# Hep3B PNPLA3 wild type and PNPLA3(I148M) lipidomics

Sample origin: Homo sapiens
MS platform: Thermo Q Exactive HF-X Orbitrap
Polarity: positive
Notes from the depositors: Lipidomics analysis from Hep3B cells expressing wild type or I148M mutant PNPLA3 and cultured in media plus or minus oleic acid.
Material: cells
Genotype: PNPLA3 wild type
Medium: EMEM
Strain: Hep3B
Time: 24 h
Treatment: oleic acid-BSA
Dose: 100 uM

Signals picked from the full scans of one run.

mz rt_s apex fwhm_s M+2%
613.5190 614 7.3e5 6 -
637.5189 614 5.5e5 5 -
824.5424 615 2.4e6 16 11
791.5387 615 1.0e6 11 -
896.5390 615 5.6e5 9 -
1612.1321 615 5.4e5 8 -
786.5290 615 2.9e6 6 -
844.5259 615 2.0e6 13 32
850.6042 615 1.4e6 14 -
813.3041 615 9.4e5 11 -
799.9171 615 9.3e5 13 -
760.4831 615 8.6e5 5 -
1518.0514 615 7.7e5 6 -
716.5499 615 5.8e5 13 -
570.5467 616 4.7e6 6 8
847.6019 616 3.0e6 7 15
597.4876 616 3.0e6 6 -
806.6394 616 1.3e6 11 -
1544.0690 616 1.2e6 12 -
842.5893 616 1.2e6 10 -
807.6608 616 9.2e5 10 -
852.5569 616 8.9e5 9 -
709.5571 616 6.2e5 14 -
389.3047 616 6.0e5 9 -
814.3210 616 5.7e5 19 -
753.5625 617 9.6e5 15 -
806.4549 617 5.5e5 11 -
702.5342 618 1.2e6 40 -
731.6847 618 7.3e5 14 -
1570.0844 619 1.2e6 11 61
756.4906 619 6.1e5 9 -
707.6055 620 4.7e6 15 13
664.5269 620 4.1e6 18 14
752.5589 620 1.8e6 18 -
688.6337 620 1.4e6 15 -
1546.0775 620 6.7e5 13 -
1502.0215 620 6.6e5 8 64
601.5186 621 4.5e6 7 -
708.5532 621 1.6e6 18 -
861.5467 621 1.2e6 5 -
808.4847 621 6.9e5 6 -
676.4908 621 6.9e5 13 -
883.5303 621 6.2e5 4 -
1482.0517 621 5.6e5 6 -
771.5637 621 5.5e5 17 -
313.2733 622 3.2e6 11 -
878.5742 622 2.9e6 7 20
623.5028 623 6.1e6 8 -
786.5004 623 4.6e6 8 -
1528.0368 623 2.8e6 7 49
766.5586 623 2.4e6 6 -
749.5330 623 1.8e6 8 -
1520.0656 623 6.4e5 14 55
574.4466 623 6.0e5 8 -
702.6508 624 7.9e6 15 -
730.6631 624 2.4e6 16 -
1050.6937 624 1.6e6 10 28
721.5476 624 1.3e6 19 -
1539.0613 624 1.1e6 9 63
723.5741 624 1.1e6 15 -
511.4911 624 9.8e5 10 -
743.6764 624 8.7e5 15 -
758.3833 624 6.5e5 7 -
770.7369 624 5.4e5 7 -
822.5272 624 4.0e6 9 -
902.5746 625 7.3e6 7 -
625.5187 625 5.7e6 7 -
885.5482 625 2.7e6 6 -
727.6701 625 1.4e6 14 -
907.5309 625 8.5e5 5 -
744.6965 625 5.8e5 14 -
492.4771 626 4.0e6 8 -
510.4877 626 3.1e6 8 -
532.4698 626 2.9e6 7 -
726.5062 626 2.6e6 8 -
691.5745 626 9.5e5 10 -
849.5476 626 7.9e5 9 -
386.3413 626 7.1e5 12 -
738.5449 626 6.5e5 9 -
840.5539 626 6.3e5 9 -
687.6306 627 6.9e6 15 -
729.6609 627 6.0e6 16 -
384.3256 627 1.0e6 16 -
731.6656 627 6.1e5 15 -
862.6248 628 3.6e6 9 27
816.5492 628 1.3e6 9 -
589.5188 628 1.3e6 6 -
866.5752 628 1.2e6 5 -
717.5711 628 5.5e5 5 -
887.5632 629 4.9e6 5 18
755.5565 629 3.7e6 9 -
690.5393 629 1.7e6 12 -
909.5446 629 1.6e6 5 -
702.5066 629 8.6e5 17 -
854.5661 629 5.5e5 16 -
928.5909 630 2.4e6 7 -
882.6008 630 1.9e6 11 63
651.5347 630 1.4e6 10 -
647.6447 630 9.0e5 12 -
813.4966 630 7.1e5 12 -
